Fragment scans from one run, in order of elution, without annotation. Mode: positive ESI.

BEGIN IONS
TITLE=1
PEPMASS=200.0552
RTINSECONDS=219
154.047 100
119.077 61
118.069 58
91.058 10
98.977 3
137.019 3
141.014 2
117.059 2
77.041 1
113.018 1
END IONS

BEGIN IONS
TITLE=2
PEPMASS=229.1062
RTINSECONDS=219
154.046 100
119.077 76
118.067 67
183.096 35
91.054 12
98.980 5
100.994 5
117.063 4
137.019 4
146.921 4
229.104 3
56.966 2
104.053 2
113.019 2
115.054 2
165.021 2
51.008 1
56.034 1
74.941 1
77.046 1
94.975 1
96.070 1
102.052 1
106.881 1
109.080 1
115.865 1
115.973 1
124.079 1
126.973 1
128.991 1
130.040 1
132.090 1
141.023 1
142.071 1
154.972 1
157.122 1
END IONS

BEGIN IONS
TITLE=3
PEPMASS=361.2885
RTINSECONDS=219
229.002 100
238.006 100
74.935 50
183.108 50
198.982 50
210.979 50
272.040 50
277.805 50
45.006 25
48.040 25
67.054 25
69.069 25
79.051 25
91.057 25
93.076 25
95.089 25
107.091 25
121.101 25
131.089 25
133.111 25
147.117 25
151.086 25
153.081 25
154.037 25
160.964 25
171.097 25
182.986 25
184.948 25
185.137 25
191.986 25
196.962 25
200.034 25
211.995 25
216.105 25
236.177 25
242.968 25
END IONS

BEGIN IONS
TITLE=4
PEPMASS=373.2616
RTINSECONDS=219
72.081 100
86.097 50
245.212 50
82.058 25
101.069 25
117.060 25
123.055 25
147.086 25
156.934 25
161.182 25
164.848 25
168.938 25
179.003 25
187.121 25
198.972 25
202.961 25
211.163 25
241.992 25
257.085 25
260.190 25
280.340 25
284.122 25
286.149 25
290.952 25
291.063 25
311.802 25
314.772 25
330.794 25
333.339 25
338.692 25
262.005 21
272.341 21
272.784 21
273.305 21
274.298 21
275.218 21
END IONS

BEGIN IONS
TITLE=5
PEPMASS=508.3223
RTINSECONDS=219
88.040 100
426.008 100
86.100 67
115.848 67
155.019 67
185.173 67
354.039 67
360.134 67
136.050 33
137.108 33
145.879 33
161.073 33
162.867 33
165.124 33
182.092 33
187.945 33
227.005 33
231.268 33
234.038 33
235.841 33
254.159 33
255.117 33
256.934 33
257.935 33
284.241 33
285.778 33
286.725 33
287.156 33
288.954 33
292.784 33
301.918 33
306.096 33
363.277 33
366.967 33
367.333 33
370.056 33
END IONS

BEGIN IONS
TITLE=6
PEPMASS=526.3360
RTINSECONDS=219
341.318 100
106.051 26
88.041 21
155.014 20
421.288 14
354.317 7
267.277 5
173.031 4
98.987 3
339.303 3
60.047 2
70.027 2
95.088 2
260.068 2
340.303 2
81.069 2
83.088 2
90.046 2
97.104 2
113.139 2
133.090 2
150.072 2
168.013 2
171.982 2
184.085 2
186.019 2
192.890 2
200.054 2
242.058 2
426.023 2
490.326 2
508.398 2
END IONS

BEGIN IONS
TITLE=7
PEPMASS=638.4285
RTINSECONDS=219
184.087 100
361.290 92
638.426 73
341.315 40
439.058 21
260.070 14
269.228 14
354.322 14
421.290 14
458.242 14
494.251 14
559.931 14
596.978 14
167.167 7
175.910 7
203.155 7
205.236 7
218.211 7
227.202 7
246.166 7
253.208 7
267.277 7
280.981 7
282.018 7
284.921 7
293.013 7
298.213 7
298.948 7
311.740 7
501.700 7
502.137 7
505.209 7
507.122 7
508.576 7
521.008 7
523.478 7
END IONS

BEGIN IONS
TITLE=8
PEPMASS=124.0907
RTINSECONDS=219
42.036 100
83.003 4
80.052 3
101.011 3
111.008 3
41.042 1
41.912 1
43.041 1
52.019 1
70.918 1
78.042 1
79.043 1
81.058 1
54.010 1
56.078 1
58.078 1
62.929 1
63.068 1
64.927 1
67.030 1
67.912 1
69.096 1
69.928 1
70.068 1
72.017 1
75.991 1
76.932 1
83.105 1
85.876 1
88.041 1
88.909 1
95.070 1
96.058 1
99.881 1
99.995 1
102.047 1
END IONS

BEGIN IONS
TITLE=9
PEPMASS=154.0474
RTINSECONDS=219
118.069 100
119.076 94
91.057 49
117.059 11
104.055 7
102.050 4
65.039 4
92.064 2
101.043 2
154.047 2
89.038 2
93.061 2
129.048 2
137.018 2
75.027 1
END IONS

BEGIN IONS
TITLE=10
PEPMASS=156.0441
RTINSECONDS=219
118.069 100
119.077 94
91.057 58
110.077 14
117.059 14
95.066 8
83.064 7
92.063 6
156.042 6
65.038 5
102.050 5
104.050 5
82.053 4
93.044 4
139.014 4
56.965 2
68.050 2
77.040 2
101.046 2
129.048 2
154.049 2
42.039 1
53.029 1
55.057 1
56.051 1
70.062 1
70.959 1
97.078 1
98.043 1
116.027 1
121.070 1
125.014 1
127.019 1
135.093 1
148.138 1
46.061 1
END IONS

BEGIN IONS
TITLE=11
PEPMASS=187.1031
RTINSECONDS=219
56.966 100
118.067 100
119.074 75
82.069 50
88.021 50
91.061 50
102.052 50
42.914 25
72.083 25
81.048 25
94.039 25
95.057 25
100.994 25
117.062 25
143.064 25
156.048 25
159.057 25
166.160 25
170.071 25
121.086 21
122.917 21
123.097 21
123.845 21
125.025 21
127.034 21
129.159 21
130.136 21
132.053 21
132.177 21
139.062 21
141.059 21
142.881 21
144.108 21
164.815 21
166.052 21
166.926 21
END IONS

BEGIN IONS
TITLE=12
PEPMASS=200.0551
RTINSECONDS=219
154.047 100
119.077 66
118.069 59
91.057 10
137.019 2
141.014 2
117.060 1
98.977 1
113.018 1
END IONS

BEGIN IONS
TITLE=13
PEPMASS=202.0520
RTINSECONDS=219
156.044 100
119.076 71
118.067 60
154.046 12
91.056 11
139.015 2
117.059 2
143.011 2
77.038 1
115.017 1
END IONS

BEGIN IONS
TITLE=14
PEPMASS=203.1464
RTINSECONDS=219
157.045 100
119.074 85
156.044 70
120.079 59
86.099 33
118.067 31
92.060 13
91.056 9
69.069 6
44.051 3
115.015 2
117.060 2
139.015 2
140.021 2
143.011 2
144.017 2
116.015 2
154.046 2
43.056 1
65.038 1
78.043 1
84.047 1
93.067 1
105.058 1
155.049 1
END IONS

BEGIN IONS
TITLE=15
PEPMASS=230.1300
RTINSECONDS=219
98.976 100
56.966 65
100.993 63
128.991 37
157.046 32
119.074 24
120.081 19
184.104 19
86.103 11
84.049 8
106.972 8
156.041 8
212.118 8
212.827 8
54.969 4
65.040 4
69.071 4
70.029 4
71.953 4
78.046 4
80.021 4
85.000 4
110.074 4
110.976 4
116.984 4
118.064 4
122.099 4
126.050 4
135.869 4
140.931 4
143.004 4
170.071 4
186.998 4
154.821 3
155.045 3
157.921 3
END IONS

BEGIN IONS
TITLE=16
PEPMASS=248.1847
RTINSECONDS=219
85.029 100
87.036 86
86.032 45
60.083 16
98.977 9
128.992 6
146.115 6
57.071 3
58.055 3
59.062 3
61.091 3
65.922 3
84.084 3
85.905 3
97.994 3
100.071 3
100.995 3
109.037 3
124.000 3
136.068 3
144.095 3
145.087 3
149.077 3
162.058 3
177.075 3
182.823 3
189.112 3
195.782 3
213.071 3
223.832 3
230.113 3
230.254 3
230.993 3
248.188 3
45.972 3
49.013 3
END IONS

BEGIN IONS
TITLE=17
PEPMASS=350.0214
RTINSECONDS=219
278.001 100
85.030 40
86.031 40
87.039 40
148.090 40
151.963 40
153.011 40
304.115 40
104.055 20
120.081 20
136.062 20
147.086 20
154.046 20
169.932 20
200.025 20
203.111 20
219.078 20
248.190 20
259.993 20
261.964 20
289.093 20
308.140 20
334.127 20
204.050 17
205.002 17
205.135 17
206.924 17
247.721 17
249.267 17
249.776 17
250.096 17
251.950 17
253.136 17
254.787 17
254.955 17
261.077 17
END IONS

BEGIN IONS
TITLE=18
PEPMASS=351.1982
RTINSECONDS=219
212.118 100
230.126 30
122.076 25
156.051 10
152.060 7
170.065 4
171.082 3
109.146 1
112.102 1
126.050 1
144.879 1
150.022 1
168.101 1
188.935 1
190.885 1
197.127 1
213.773 1
215.954 1
216.777 1
216.980 1
218.083 1
219.234 1
242.988 1
253.121 1
258.802 1
275.806 1
303.838 1
333.167 1
249.290 1
251.077 1
251.308 1
251.768 1
256.198 1
257.315 1
259.103 1
260.980 1
END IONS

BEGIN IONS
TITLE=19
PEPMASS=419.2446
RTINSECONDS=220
217.139 100
70.067 64
149.029 28
212.124 28
120.086 21
156.051 21
230.133 21
245.133 21
57.070 14
71.089 14
122.074 14
126.036 14
175.115 14
205.105 14
302.155 14
332.178 14
46.023 7
59.912 7
72.077 7
85.111 7
118.086 7
130.048 7
152.060 7
162.097 7
187.077 7
200.048 7
208.186 7
208.920 7
210.257 7
233.086 7
240.001 7
242.167 7
245.970 7
248.975 7
271.016 7
277.163 7
END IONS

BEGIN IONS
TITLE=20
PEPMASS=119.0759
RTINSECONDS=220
91.059 100
92.060 60
59.050 40
66.048 40
104.056 40
41.039 20
43.057 20
61.012 20
65.018 20
68.048 20
77.044 20
93.051 20
117.056 20
41.938 17
46.974 17
47.976 17
51.045 17
53.961 17
54.984 17
55.927 17
56.057 17
57.085 17
57.957 17
62.028 17
66.913 17
67.042 17
68.999 17
76.034 17
78.042 17
80.877 17
83.995 17
87.942 17
90.050 17
94.014 17
95.872 17
96.016 17
END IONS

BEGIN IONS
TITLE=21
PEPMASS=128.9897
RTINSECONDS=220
84.082 100
56.965 87
56.050 26
44.050 17
68.050 17
70.069 17
82.055 17
118.065 17
42.027 9
47.072 9
59.059 9
75.053 9
81.055 9
83.067 9
89.946 9
91.054 9
95.063 9
103.884 9
111.057 9
40.943 7
41.916 7
43.053 7
48.919 7
49.911 7
50.932 7
57.953 7
59.961 7
65.885 7
67.054 7
97.878 7
99.017 7
99.928 7
100.938 7
104.887 7
107.148 7
107.921 7
END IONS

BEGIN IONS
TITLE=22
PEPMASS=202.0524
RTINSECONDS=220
156.044 100
119.078 57
118.069 51
91.056 9
139.017 2
117.061 2
143.011 2
115.014 1
77.041 1
END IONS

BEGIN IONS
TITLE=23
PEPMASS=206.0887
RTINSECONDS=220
156.044 100
119.078 54
118.066 31
132.085 25
160.082 18
91.057 17
115.058 11
143.055 9
147.049 8
117.059 5
83.000 5
131.076 5
150.071 3
171.051 3
105.078 2
111.013 2
124.030 2
139.017 2
101.010 2
104.052 2
130.069 2
133.068 2
58.065 1
105.956 1
120.074 1
121.086 1
129.029 1
154.041 1
161.065 1
END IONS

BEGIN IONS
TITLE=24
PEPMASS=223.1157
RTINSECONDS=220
120.083 100
107.051 16
98.980 16
99.980 12
103.061 11
177.113 9
79.055 6
111.010 6
130.068 6
131.060 6
71.953 4
75.056 4
82.998 4
85.043 4
132.090 4
149.039 4
159.098 4
207.042 4
59.053 2
70.067 2
75.886 2
81.091 2
91.063 2
93.070 2
95.883 2
101.011 2
105.045 2
107.998 2
112.055 2
115.053 2
117.061 2
119.076 2
121.032 2
124.015 2
133.142 2
141.048 2
END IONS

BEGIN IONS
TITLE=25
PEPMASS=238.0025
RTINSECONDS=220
74.933 100
120.084 33
135.076 25
56.965 16
81.996 16
125.079 16
147.962 16
149.026 16
79.075 8
84.020 8
109.026 8
111.114 8
112.925 8
117.975 8
119.085 8
124.958 8
126.071 8
137.072 8
142.972 8
144.974 8
156.020 8
156.971 8
161.090 8
174.096 8
178.088 8
188.184 8
192.107 8
201.964 8
217.824 8
221.107 8
223.118 8
224.261 8
49.007 7
51.039 7
177.115 7
180.097 7
END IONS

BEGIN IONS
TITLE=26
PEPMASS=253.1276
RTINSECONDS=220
120.084 100
103.057 13
100.993 4
128.994 3
101.995 3
93.074 2
129.991 2
56.969 1
77.044 1
91.056 1
99.032 1
106.054 1
124.117 1
153.045 1
207.196 1
236.219 1
END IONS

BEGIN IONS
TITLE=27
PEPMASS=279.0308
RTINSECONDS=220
149.027 100
201.052 17
57.071 14
74.932 13
81.998 10
120.086 5
191.996 3
98.979 3
156.969 2
210.007 2
65.040 1
112.984 1
118.068 1
121.036 1
145.003 1
147.013 1
147.964 1
173.055 1
200.248 1
END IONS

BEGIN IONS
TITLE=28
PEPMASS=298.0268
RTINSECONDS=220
74.934 100
98.978 54
238.004 52
191.998 41
149.027 40
210.005 29
136.064 28
81.998 28
56.965 17
223.988 13
279.097 13
61.012 9
74.098 9
79.056 9
145.001 9
172.018 9
174.033 9
178.013 9
180.979 9
185.991 9
190.024 9
201.050 9
202.028 9
219.997 9
256.003 9
256.984 9
59.936 4
67.028 4
67.981 4
72.963 4
126.096 4
129.162 4
140.135 4
144.016 4
147.991 4
154.044 4
END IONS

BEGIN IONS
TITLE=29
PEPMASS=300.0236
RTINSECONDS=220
76.928 100
98.979 71
81.997 57
240.003 57
74.933 42
193.997 42
175.000 28
196.003 28
209.993 28
212.006 28
56.966 14
57.070 14
62.915 14
79.978 14
89.055 14
95.085 14
108.000 14
117.972 14
121.078 14
132.089 14
136.097 14
137.104 14
147.966 14
154.046 14
172.012 14
174.025 14
174.786 14
184.011 14
191.994 14
192.994 14
194.975 14
196.107 14
202.030 14
215.998 14
218.858 14
225.975 14
END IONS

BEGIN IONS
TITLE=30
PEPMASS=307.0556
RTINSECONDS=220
159.033 100
76.928 67
128.986 67
175.002 67
225.017 67
42.002 33
71.077 33
98.980 33
122.059 33
134.906 33
136.067 33
172.010 33
187.035 33
212.122 33
232.909 33
249.044 33
290.115 33
185.836 29
186.026 29
187.824 29
188.109 29
189.852 29
190.011 29
191.902 29
199.110 29
203.871 29
205.220 29
205.990 29
206.109 29
206.963 29
207.823 29
212.002 29
214.018 29
215.914 29
216.947 29
217.884 29
END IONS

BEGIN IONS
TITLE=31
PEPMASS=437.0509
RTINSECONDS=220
238.002 100
437.053 35
74.935 14
81.997 14
192.000 14
256.979 10
383.065 10
396.004 10
172.018 7
193.995 7
202.034 7
256.018 7
317.008 7
419.050 7
88.028 3
99.022 3
160.009 3
163.011 3
174.022 3
185.991 3
188.152 3
210.019 3
210.949 3
214.961 3
219.978 3
238.130 3
244.980 3
246.019 3
274.971 3
286.975 3
307.046 3
312.018 3
318.732 3
342.285 3
344.014 3
347.002 3
END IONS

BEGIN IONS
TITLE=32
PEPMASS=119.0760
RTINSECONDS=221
92.064 100
91.059 75
41.041 50
58.068 50
59.052 50
104.054 50
43.057 25
44.905 25
77.036 25
88.891 25
46.955 21
51.043 21
52.900 21
55.068 21
60.017 21
60.975 21
62.935 21
64.005 21
66.045 21
68.959 21
69.060 21
70.066 21
71.990 21
73.925 21
75.028 21
77.898 21
79.894 21
80.985 21
81.935 21
82.068 21
83.095 21
83.980 21
87.949 21
92.862 21
95.054 21
96.066 21
END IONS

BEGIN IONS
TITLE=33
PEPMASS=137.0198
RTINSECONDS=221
94.067 100
119.038 92
110.038 83
82.043 59
120.041 44
67.033 29
92.028 29
102.048 29
43.031 15
49.949 15
55.039 15
65.016 15
74.013 15
75.028 15
76.027 15
77.039 15
91.064 15
93.013 15
95.032 15
101.044 15
109.049 15
118.059 15
129.049 15
41.943 13
49.028 13
50.980 13
52.009 13
52.906 13
55.966 13
56.963 13
103.886 13
105.881 13
106.121 13
106.846 13
107.908 13
111.004 13
END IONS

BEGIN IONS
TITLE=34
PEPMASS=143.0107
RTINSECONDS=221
77.042 100
40.063 67
48.005 33
60.960 33
67.045 33
69.048 33
79.045 33
89.043 33
98.093 33
104.064 33
137.051 33
41.023 29
42.035 29
42.925 29
43.057 29
43.943 29
55.029 29
55.982 29
57.943 29
58.964 29
65.941 29
69.941 29
71.052 29
71.959 29
79.879 29
80.046 29
80.958 29
83.002 29
97.972 29
99.104 29
100.976 29
101.951 29
105.850 29
107.034 29
109.085 29
110.126 29
END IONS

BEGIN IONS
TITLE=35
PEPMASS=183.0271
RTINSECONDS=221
100.973 100
56.966 25
98.986 25
99.986 25
110.079 25
52.937 12
69.038 12
71.030 12
71.957 12
77.042 12
83.000 12
84.002 12
113.022 12
119.050 12
124.075 12
137.018 12
138.033 12
141.018 12
168.074 12
126.136 11
131.168 11
133.037 11
135.169 11
139.031 11
140.901 11
142.045 11
142.865 11
143.839 11
152.123 11
153.017 11
155.091 11
155.892 11
156.879 11
157.992 11
160.123 11
163.910 11
END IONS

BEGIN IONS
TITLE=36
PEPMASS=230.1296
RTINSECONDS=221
98.976 100
56.966 53
100.991 35
128.988 13
54.986 6
184.099 6
110.980 4
126.044 4
156.050 4
212.122 4
71.958 2
84.059 2
84.998 2
93.070 2
99.893 2
100.874 2
106.967 2
109.068 2
124.130 2
130.090 2
142.964 2
170.068 2
171.068 2
176.112 2
199.205 2
213.104 2
226.066 2
60.900 2
62.973 2
64.085 2
65.040 2
157.001 2
160.069 2
160.187 2
161.184 2
161.872 2
END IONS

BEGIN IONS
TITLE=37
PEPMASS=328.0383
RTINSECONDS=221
238.000 100
214.961 71
60.057 37
191.994 37
198.959 37
72.080 28
81.998 28
210.007 28
215.148 28
70.071 19
74.932 19
86.099 19
98.986 19
100.993 19
56.971 9
115.109 9
116.074 9
126.060 9
127.938 9
128.994 9
133.021 9
142.021 9
145.826 9
153.076 9
154.940 9
156.952 9
166.130 9
172.018 9
172.950 9
177.888 9
184.102 9
196.924 9
199.965 9
202.111 9
208.146 9
219.990 9
END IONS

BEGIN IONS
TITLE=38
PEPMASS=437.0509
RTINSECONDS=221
238.007 100
437.044 54
256.009 16
74.935 12
214.963 12
82.001 8
86.096 8
172.012 8
191.998 8
194.020 8
198.973 8
210.005 8
256.968 8
312.028 8
316.998 8
344.019 8
395.999 8
419.050 8
50.947 4
72.944 4
113.149 4
144.871 4
144.977 4
154.932 4
173.011 4
174.001 4
190.026 4
199.779 4
206.975 4
217.755 4
219.986 4
226.970 4
244.940 4
246.019 4
282.021 4
286.999 4
END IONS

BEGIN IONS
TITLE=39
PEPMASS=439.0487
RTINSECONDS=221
237.996 100
240.005 76
172.012 26
210.009 26
421.032 26
76.930 17
82.001 17
156.037 17
193.993 17
211.143 17
239.007 17
256.973 17
323.734 17
377.185 17
380.021 17
437.050 17
178.040 9
183.154 9
184.068 9
190.794 9
191.982 9
201.040 9
202.028 9
205.011 9
206.190 9
212.006 9
213.256 9
214.012 9
222.002 9
229.166 9
254.985 9
256.016 9
258.003 9
272.936 9
275.851 9
278.042 9
END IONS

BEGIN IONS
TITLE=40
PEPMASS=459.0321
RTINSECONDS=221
459.032 100
368.987 82
200.055 38
120.089 19
239.995 19
278.968 19
312.667 19
367.900 19
386.997 19
439.048 19
58.966 9
65.929 9
76.929 9
153.830 9
156.046 9
168.964 9
172.001 9
193.995 9
204.810 9
208.127 9
213.026 9
237.994 9
244.773 9
245.132 9
252.936 9
258.015 9
274.012 9
278.002 9
287.900 9
299.214 9
308.975 9
314.025 9
326.969 9
334.013 9
338.993 9
340.695 9
END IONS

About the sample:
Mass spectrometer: ABI Sciex 6600 TripleTOF
Study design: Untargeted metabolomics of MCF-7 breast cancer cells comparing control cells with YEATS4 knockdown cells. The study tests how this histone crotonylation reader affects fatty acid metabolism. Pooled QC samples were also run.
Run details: run type: pooled QC; chromatography: Reversed phase; ACQUITY UPLC BEH Amide (100 x 2.1mm,1.7um); treatment: quality control; sample source: MCF-7 cell; material: Breast cancer cells
Title: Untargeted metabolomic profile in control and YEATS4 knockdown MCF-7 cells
